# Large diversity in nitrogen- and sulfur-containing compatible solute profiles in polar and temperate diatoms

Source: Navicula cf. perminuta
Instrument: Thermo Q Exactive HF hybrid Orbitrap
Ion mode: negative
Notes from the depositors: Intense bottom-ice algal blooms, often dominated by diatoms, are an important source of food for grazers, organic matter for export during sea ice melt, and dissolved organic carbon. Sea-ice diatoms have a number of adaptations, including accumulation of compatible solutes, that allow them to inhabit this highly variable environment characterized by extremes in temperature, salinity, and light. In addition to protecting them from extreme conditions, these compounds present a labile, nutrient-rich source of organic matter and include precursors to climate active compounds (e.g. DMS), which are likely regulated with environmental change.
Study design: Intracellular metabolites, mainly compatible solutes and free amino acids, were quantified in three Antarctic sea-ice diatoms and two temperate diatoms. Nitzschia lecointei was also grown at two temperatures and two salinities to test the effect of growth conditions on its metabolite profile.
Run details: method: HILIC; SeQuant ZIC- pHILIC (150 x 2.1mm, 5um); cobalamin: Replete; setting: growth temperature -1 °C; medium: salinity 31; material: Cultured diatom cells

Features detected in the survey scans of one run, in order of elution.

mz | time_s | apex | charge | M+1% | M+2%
171.067 | 618 | 3.9e5 | - | - | -
150.066 | 618 | 3.8e5 | - | - | -
186.078 | 618 | 3.7e5 | - | - | -
163.062 | 618 | 3.6e5 | - | - | -
159.066 | 618 | 3.5e5 | - | - | -
157.051 | 618 | 3.5e5 | - | - | -
136.051 | 618 | 3.4e5 | - | - | -
162.066 | 618 | 3.2e5 | - | - | -
95.024 | 618 | 2.8e5 | - | - | -
122.035 | 618 | 2.7e5 | - | - | -
177.077 | 618 | 2.7e5 | - | - | -
61.036 | 618 | 2.7e5 | - | - | -
107.024 | 618 | 2.6e5 | - | - | -
147.067 | 618 | 2.5e5 | - | - | -
124.051 | 618 | 2.4e5 | - | - | -
92.049 | 618 | 2.0e5 | - | - | -
146.071 | 618 | 2.0e5 | - | - | -
198.078 | 618 | 2.0e5 | - | - | -
189.077 | 618 | 1.8e5 | - | - | -
206.163 | 618 | 1.1e5 | - | - | -
301.141 | 620 | 3.9e5 | - | - | -
61.998 | 620 | 2.0e5 | - | - | -
209.066 | 621 | 4.4e5 | - | - | -
116.933 | 621 | 1.2e5 | - | - | -
193.071 | 621 | 1.2e5 | - | - | -
283.630 | 621 | 7.8e4 | - | - | -
114.935 | 622 | 2.7e5 | - | - | -
283.637 | 622 | 1.0e5 | - | - | -
239.140 | 622 | 1.0e5 | - | - | -
119.034 | 623 | 2.0e5 | - | - | -
181.071 | 624 | 1.7e5 | - | - | -
115.075 | 624 | 1.5e5 | - | - | -
244.167 | 624 | 1.0e5 | - | - | -
171.138 | 625 | 7.9e4 | - | - | -
325.114 | 625 | 1.8e5 | - | - | -
61.008 | 625 | 1.4e5 | - | - | -
60.947 | 626 | 2.9e5 | - | - | -
145.051 | 627 | 6.3e5 | - | - | -
82.029 | 627 | 4.4e5 | - | - | -
157.051 | 627 | 4.2e5 | - | - | -
120.056 | 627 | 4.1e5 | - | - | -
131.035 | 627 | 4.0e5 | - | - | -
82.040 | 627 | 3.9e5 | - | - | -
148.051 | 627 | 3.7e5 | - | - | -
136.051 | 627 | 3.4e5 | - | - | -
130.040 | 627 | 3.0e5 | - | - | -
111.055 | 627 | 2.4e5 | - | - | -
133.051 | 627 | 2.4e5 | - | - | -
100.984 | 627 | 2.2e5 | - | - | -
187.061 | 627 | 2.0e5 | - | - | -
65.997 | 627 | 1.8e5 | - | - | -
186.078 | 627 | 1.7e5 | - | - | -
112.039 | 627 | 1.7e5 | - | - | -
111.019 | 627 | 1.2e5 | - | - | -
191.056 | 627 | 9.0e4 | - | - | -
60.869 | 628 | 5.0e5 | - | - | -
372.151 | 629 | 3.4e5 | - | - | -
275.075 | 629 | 1.9e5 | - | - | -
298.114 | 629 | 1.6e5 | - | - | -
272.063 | 629 | 1.5e5 | - | - | -
291.067 | 629 | 1.4e5 | - | - | -
337.906 | 630 | 3.5e5 | - | - | -
247.040 | 630 | 1.4e5 | - | - | -
60.979 | 631 | 3.1e5 | - | - | -
339.904 | 631 | 1.9e5 | - | - | -
316.089 | 631 | 1.2e5 | - | - | -
61.004 | 632 | 5.7e5 | - | - | -
289.070 | 632 | 3.3e5 | - | - | -
162.066 | 634 | 1.5e5 | - | - | -
84.008 | 634 | 1.4e5 | - | - | -
61.017 | 635 | 5.3e5 | - | - | -
197.043 | 635 | 2.9e5 | - | - | -
197.030 | 635 | 1.4e5 | - | - | -
73.028 | 635 | 1.1e5 | - | - | -
427.123 | 635 | 1.2e5 | - | - | -
88.003 | 635 | 8.1e4 | - | - | -
96.008 | 636 | 1.7e5 | - | - | -
346.872 | 636 | 9.9e4 | - | - | -
125.035 | 636 | 9.1e4 | - | - | -
60.974 | 637 | 1.7e5 | - | - | -
99.019 | 638 | 1.3e5 | - | - | -
206.163 | 638 | 9.4e4 | - | - | -
155.946 | 639 | 2.5e5 | - | - | -
61.010 | 639 | 1.6e5 | - | - | -
78.918 | 639 | 1.5e5 | - | - | -
116.933 | 639 | 1.0e5 | - | - | -
173.957 | 640 | 6.2e5 | - | - | -
310.902 | 640 | 3.5e5 | - | - | -
60.957 | 640 | 2.9e5 | - | - | -
61.027 | 640 | 2.7e5 | - | - | -
114.935 | 640 | 1.9e5 | - | - | -
72.992 | 640 | 1.3e5 | - | - | -
259.013 | 640 | 1.3e5 | - | - | -
91.021 | 640 | 1.2e5 | - | - | -
174.954 | 641 | 5.1e5 | - | - | -
96.984 | 641 | 2.3e5 | - | - | -
156.943 | 641 | 2.1e5 | - | - | -
233.924 | 641 | 1.8e5 | - | - | -
80.916 | 641 | 1.7e5 | - | - | -
237.062 | 641 | 1.7e5 | - | - | -
286.912 | 642 | 2.8e5 | - | - | -
235.954 | 642 | 1.9e5 | - | - | -
177.040 | 642 | 1.6e5 | - | - | -
193.035 | 642 | 1.4e5 | - | - | -
329.025 | 642 | 1.3e5 | - | - | -
212.937 | 642 | 9.9e4 | - | - | -
136.936 | 642 | 9.4e4 | - | - | -
116.927 | 643 | 6.2e5 | - | - | -
292.892 | 643 | 2.6e5 | - | - | -
288.909 | 643 | 1.5e5 | - | - | -
174.961 | 643 | 1.0e5 | - | - | -
194.905 | 644 | 4.1e5 | - | - | -
134.960 | 644 | 2.1e5 | - | - | -
78.966 | 644 | 2.0e5 | - | - | -
118.979 | 644 | 1.1e5 | - | - | -
216.036 | 644 | 8.6e4 | - | - | -
208.934 | 645 | 7.0e5 | - | - | -
131.035 | 645 | 5.8e5 | - | - | -
120.056 | 645 | 5.7e5 | - | - | -
130.040 | 645 | 5.4e5 | - | - | -
105.045 | 645 | 5.3e5 | - | - | -
181.014 | 645 | 5.3e5 | - | - | -
121.051 | 645 | 5.1e5 | - | - | -
157.051 | 645 | 4.9e5 | - | - | -
118.040 | 645 | 4.4e5 | - | - | -
133.051 | 645 | 3.4e5 | - | - | -
194.939 | 645 | 3.2e5 | - | - | -
93.033 | 645 | 2.4e5 | - | - | -
77.968 | 645 | 2.3e5 | - | - | -
146.071 | 645 | 1.7e5 | - | - | -
93.045 | 645 | 1.6e5 | - | - | -
145.051 | 645 | 7.3e5 | - | - | -
171.067 | 645 | 4.5e5 | - | - | -
84.008 | 645 | 1.4e5 | - | - | -
313.931 | 645 | 1.0e5 | - | - | -
114.935 | 647 | 2.5e5 | - | - | -
214.080 | 647 | 2.3e5 | - | - | -
101.060 | 647 | 1.5e5 | - | - | -
137.940 | 647 | 9.8e4 | - | - | -
100.039 | 647 | 7.5e4 | - | - | -
217.030 | 648 | 5.3e5 | - | - | -
113.023 | 648 | 4.0e5 | - | - | -
210.931 | 648 | 3.6e5 | - | - | -
171.011 | 649 | 2.6e5 | - | - | -
179.055 | 652 | 3.3e5 | - | - | -
60.979 | 652 | 3.0e5 | - | - | -
162.066 | 652 | 1.7e5 | - | - | -
107.024 | 652 | 1.7e5 | - | - | -
111.055 | 652 | 1.3e5 | - | - | -
138.066 | 652 | 1.1e5 | - | - | -
113.035 | 653 | 4.3e5 | - | - | -
89.023 | 653 | 3.8e5 | - | - | -
311.110 | 653 | 2.4e5 | - | - | -
143.034 | 653 | 1.6e5 | - | - | -
161.045 | 654 | 5.8e5 | - | - | -
114.019 | 654 | 2.9e5 | - | - | -
305.011 | 654 | 2.4e5 | - | - | -
189.077 | 654 | 1.2e5 | - | - | -
60.957 | 655 | 3.2e5 | - | - | -
242.052 | 655 | 3.0e5 | - | - | -
299.098 | 655 | 1.8e5 | - | - | -
61.017 | 657 | 6.4e5 | - | - | -
130.050 | 657 | 2.0e5 | - | - | -
87.008 | 657 | 2.8e5 | - | - | -
96.008 | 657 | 1.5e5 | - | - | -
98.966 | 657 | 9.6e4 | - | - | -
91.058 | 658 | 3.5e5 | - | - | -
167.043 | 659 | 6.5e5 | - | - | -
257.078 | 659 | 1.5e5 | - | - | -
313.102 | 659 | 1.5e5 | - | - | -
116.933 | 659 | 1.1e5 | - | - | -
60.869 | 660 | 5.9e5 | - | - | -
61.115 | 660 | 5.8e5 | - | - | -
125.035 | 660 | 1.4e5 | - | - | -
97.040 | 660 | 1.3e5 | - | - | -
91.021 | 660 | 1.1e5 | - | - | -
121.040 | 660 | 9.9e4 | - | - | -
191.056 | 660 | 8.8e4 | - | - | -
241.012 | 661 | 6.6e5 | - | - | -
459.170 | 661 | 2.4e5 | - | - | -
291.131 | 661 | 2.4e5 | - | - | -
185.041 | 661 | 1.6e5 | - | - | -
298.114 | 661 | 1.5e5 | - | - | -
61.009 | 661 | 1.5e5 | - | - | -
157.012 | 661 | 1.4e5 | - | - | -
146.058 | 662 | 2.6e5 | - | - | -
227.431 | 662 | 2.0e5 | - | - | -
168.014 | 662 | 1.8e5 | - | - | -
481.165 | 662 | 1.3e5 | - | - | -
164.035 | 664 | 1.8e5 | - | - | -
78.918 | 664 | 1.6e5 | - | - | -
144.056 | 664 | 1.4e5 | - | - | -
105.045 | 665 | 5.4e5 | - | - | -
162.066 | 665 | 2.0e5 | - | - | -
133.040 | 665 | 1.5e5 | - | - | -
336.079 | 665 | 1.2e5 | - | - | -
119.053 | 665 | 9.8e4 | - | - | -
357.152 | 665 | 5.4e5 | - | - | -
215.067 | 665 | 4.7e5 | - | - | -
191.019 | 665 | 3.5e5 | - | - | -
314.085 | 665 | 2.8e5 | - | - | -
326.110 | 665 | 1.1e5 | - | - | -
101.071 | 667 | 1.5e5 | - | - | -
283.637 | 667 | 1.0e5 | - | - | -
314.097 | 668 | 5.7e5 | - | - | -
60.869 | 668 | 4.5e5 | - | - | -
200.056 | 668 | 1.1e5 | - | - | -
120.056 | 669 | 6.8e5 | - | - | -
121.051 | 669 | 5.8e5 | - | - | -
130.040 | 669 | 5.5e5 | - | - | -
171.067 | 669 | 4.9e5 | - | - | -
210.007 | 669 | 4.5e5 | - | - | -
134.035 | 669 | 4.1e5 | - | - | -
148.051 | 669 | 3.7e5 | - | - | -
150.066 | 669 | 3.5e5 | - | - | -
61.027 | 669 | 2.8e5 | - | - | -
147.066 | 669 | 2.7e5 | - | - | -
107.024 | 669 | 2.5e5 | - | - | -
90.009 | 669 | 2.5e5 | - | - | -
189.077 | 669 | 2.4e5 | - | - | -
146.071 | 669 | 2.2e5 | - | - | -
173.082 | 669 | 2.1e5 | - | - | -
124.051 | 669 | 1.9e5 | - | - | -
177.078 | 669 | 1.8e5 | - | - | -
198.078 | 669 | 1.8e5 | - | - | -
96.056 | 669 | 1.6e5 | - | - | -
125.035 | 669 | 1.4e5 | - | - | -
190.073 | 669 | 1.3e5 | - | - | -
359.045 | 669 | 1.2e5 | - | - | -
293.099 | 670 | 3.1e5 | - | - | -
320.011 | 670 | 3.1e5 | - | - | -
60.979 | 670 | 2.7e5 | - | - | -
60.974 | 670 | 1.5e5 | - | - | -
339.904 | 670 | 1.3e5 | - | - | -
145.013 | 670 | 1.0e5 | - | - | -
274.078 | 672 | 3.8e5 | - | - | -
61.017 | 673 | 3.7e5 | - | - | -
431.158 | 673 | 3.3e5 | - | - | -
245.971 | 673 | 2.5e5 | - | - | -
227.434 | 673 | 1.8e5 | - | - | -
247.059 | 674 | 3.5e5 | - | - | -
161.056 | 674 | 1.8e5 | - | - | -
80.916 | 674 | 1.5e5 | - | - | -
72.008 | 674 | 1.1e5 | - | - | -
110.035 | 675 | 2.5e5 | - | - | -
249.056 | 675 | 1.7e5 | - | - | -
163.024 | 675 | 1.0e5 | - | - | -
61.027 | 676 | 3.0e5 | - | - | -
214.081 | 676 | 2.5e5 | - | - | -
113.035 | 676 | 1.0e5 | - | - | -
115.075 | 676 | 9.3e4 | - | - | -
100.984 | 677 | 1.7e5 | - | - | -
115.039 | 677 | 1.6e5 | - | - | -
87.044 | 677 | 1.3e5 | - | - | -
60.869 | 678 | 5.1e5 | - | - | -
104.034 | 679 | 6.8e5 | - | - | -
82.040 | 679 | 3.4e5 | - | - | -
159.067 | 680 | 3.7e5 | - | - | -
187.062 | 680 | 2.1e5 | - | - | -
133.040 | 680 | 1.6e5 | - | - | -
149.046 | 680 | 1.5e5 | - | - | -
177.078 | 680 | 1.5e5 | - | - | -
190.073 | 680 | 1.2e5 | - | - | -
137.035 | 680 | 1.1e5 | - | - | -
227.431 | 681 | 2.1e5 | - | - | -
353.028 | 681 | 1.1e5 | - | - | -
337.051 | 682 | 2.8e5 | - | - | -
121.040 | 682 | 1.2e5 | - | - | -
93.008 | 682 | 1.2e5 | - | - | -
157.051 | 683 | 3.6e5 | - | - | -
337.063 | 683 | 3.5e5 | - | - | -
135.944 | 683 | 2.2e5 | - | - | -
144.056 | 683 | 1.9e5 | - | - | -
121.051 | 684 | 4.8e5 | - | - | -
131.035 | 684 | 3.8e5 | - | - | -
60.980 | 684 | 2.5e5 | - | - | -
90.009 | 684 | 2.0e5 | - | - | -
189.078 | 684 | 1.6e5 | - | - | -
89.013 | 684 | 1.3e5 | - | - | -
344.006 | 684 | 1.8e5 | - | - | -
61.005 | 685 | 2.4e5 | - | - | -
183.970 | 685 | 1.7e5 | - | - | -
331.046 | 686 | 1.9e5 | - | - | -
174.040 | 687 | 2.0e5 | - | - | -
188.023 | 687 | 1.1e5 | - | - | -
315.069 | 688 | 5.7e5 | - | - | -
61.027 | 688 | 3.1e5 | - | - | -
61.009 | 688 | 1.7e5 | - | - | -
115.039 | 688 | 1.4e5 | - | - | -
129.018 | 689 | 4.7e5 | - | - | -
227.429 | 689 | 2.4e5 | - | - | -
186.025 | 691 | 6.1e5 | - | - | -
131.034 | 691 | 4.0e5 | - | - | -
487.364 | 691 | 1.6e5 | - | - | -
63.999 | 692 | 1.6e5 | - | - | -
316.070 | 692 | 1.1e5 | - | - | -
65.013 | 692 | 6.8e5 | - | - | -
82.029 | 692 | 5.7e5 | - | - | -
92.024 | 692 | 5.7e5 | - | - | -
123.055 | 692 | 4.2e5 | - | - | -
122.035 | 692 | 3.2e5 | - | - | -
111.055 | 692 | 2.8e5 | - | - | -
60.957 | 692 | 2.6e5 | - | - | -
124.051 | 692 | 2.5e5 | - | - | -
60.979 | 692 | 2.5e5 | - | - | -
146.012 | 692 | 1.6e5 | - | - | -
487.345 | 692 | 1.6e5 | - | - | -
488.163 | 693 | 5.0e5 | - | - | -
156.022 | 693 | 4.5e5 | - | - | -
255.233 | 693 | 4.0e5 | - | - | -
61.036 | 693 | 3.1e5 | - | - | -
152.995 | 693 | 2.5e5 | - | - | -
202.003 | 693 | 2.3e5 | - | - | -
61.004 | 693 | 2.3e5 | - | - | -
181.027 | 693 | 1.9e5 | - | - | -
68.013 | 694 | 6.0e5 | - | - | -
78.958 | 694 | 5.0e5 | - | - | -
82.040 | 694 | 3.9e5 | - | - | -
157.051 | 694 | 2.9e5 | - | - | -
226.048 | 694 | 2.8e5 | - | - | -
243.099 | 694 | 1.9e5 | - | - | -
162.066 | 694 | 1.8e5 | - | - | -
333.024 | 694 | 1.7e5 | - | - | -
337.051 | 694 | 1.3e5 | - | - | -
101.060 | 694 | 1.1e5 | - | - | -
242.080 | 695 | 1.4e5 | - | - | -
61.010 | 695 | 1.4e5 | - | - | -
163.039 | 695 | 1.2e5 | - | - | -
204.051 | 695 | 8.8e4 | - | - | -
191.056 | 696 | 3.0e5 | - | - | -
133.051 | 696 | 2.9e5 | - | - | -
206.163 | 696 | 1.0e5 | - | - | -
87.019 | 696 | 1.0e5 | - | - | -
108.056 | 696 | 9.4e4 | - | - | -
207.051 | 697 | 1.9e5 | - | - | -
141.001 | 698 | 1.8e5 | - | - | -
112.039 | 699 | 1.1e5 | - | - | -
121.040 | 699 | 8.4e4 | - | - | -
662.103 | 700 | 3.9e5 | - | - | -
389.134 | 700 | 1.8e5 | - | - | -
462.069 | 700 | 1.1e5 | - | - | -
118.040 | 701 | 4.1e5 | - | - | -
130.040 | 701 | 3.7e5 | - | - | -
159.067 | 701 | 3.4e5 | - | - | -
131.035 | 701 | 3.4e5 | - | - | -
301.066 | 701 | 3.0e5 | - | - | -
144.056 | 701 | 1.8e5 | - | - | -
301.053 | 701 | 1.4e5 | - | - | -
61.017 | 702 | 4.1e5 | - | - | -
474.147 | 702 | 3.4e5 | - | - | -
500.203 | 702 | 3.1e5 | - | - | -
352.997 | 702 | 1.6e5 | - | - | -
115.003 | 703 | 5.5e5 | - | - | -
287.037 | 703 | 9.9e4 | - | - | -
91.021 | 703 | 8.8e4 | - | - | -
287.050 | 704 | 3.9e5 | - | - | -
114.019 | 704 | 3.1e5 | - | - | -
171.011 | 704 | 2.1e5 | - | - | -
485.184 | 704 | 2.0e5 | - | - | -
339.904 | 704 | 1.5e5 | - | - | -
172.009 | 705 | 2.8e5 | - | - | -
61.016 | 706 | 5.0e5 | - | - | -
125.035 | 706 | 1.7e5 | - | - | -
154.011 | 707 | 3.2e5 | - | - | -
60.978 | 707 | 2.1e5 | - | - | -
104.034 | 707 | 1.1e5 | - | - | -
60.957 | 708 | 3.4e5 | - | - | -
352.146 | 708 | 6.4e5 | - | - | -
355.154 | 708 | 1.6e5 | - | - | -
375.131 | 708 | 1.2e5 | - | - | -
499.171 | 709 | 2.7e5 | - | - | -
168.996 | 709 | 2.3e5 | - | - | -
227.433 | 709 | 2.2e5 | - | - | -
120.037 | 709 | 1.4e5 | - | - | -
77.053 | 710 | 4.8e5 | - | - | -
162.040 | 710 | 3.5e5 | - | - | -
61.027 | 710 | 3.4e5 | - | - | -
358.984 | 710 | 3.3e5 | - | - | -
170.009 | 710 | 1.7e5 | - | - | -
181.014 | 711 | 4.1e5 | - | - | -
73.028 | 711 | 3.9e5 | - | - | -
207.977 | 711 | 1.8e5 | - | - | -
358.972 | 711 | 1.7e5 | - | - | -
99.008 | 711 | 1.4e5 | - | - | -
79.956 | 711 | 1.4e5 | - | - | -
249.970 | 712 | 2.5e5 | - | - | -
195.029 | 712 | 2.5e5 | - | - | -
84.008 | 712 | 1.7e5 | - | - | -
61.008 | 712 | 1.6e5 | - | - | -
521.151 | 712 | 1.4e5 | - | - | -
337.002 | 713 | 2.3e5 | - | - | -
510.114 | 713 | 1.4e5 | - | - | -
145.061 | 713 | 8.3e4 | - | - | -
323.017 | 714 | 2.4e5 | - | - | -
140.010 | 714 | 1.2e5 | - | - | -
189.979 | 715 | 4.2e5 | - | - | -
374.592 | 715 | 1.0e5 | - | - | -
151.039 | 715 | 9.4e4 | - | - | -
116.933 | 716 | 9.6e4 | - | - | -
185.003 | 717 | 3.2e5 | - | - | -
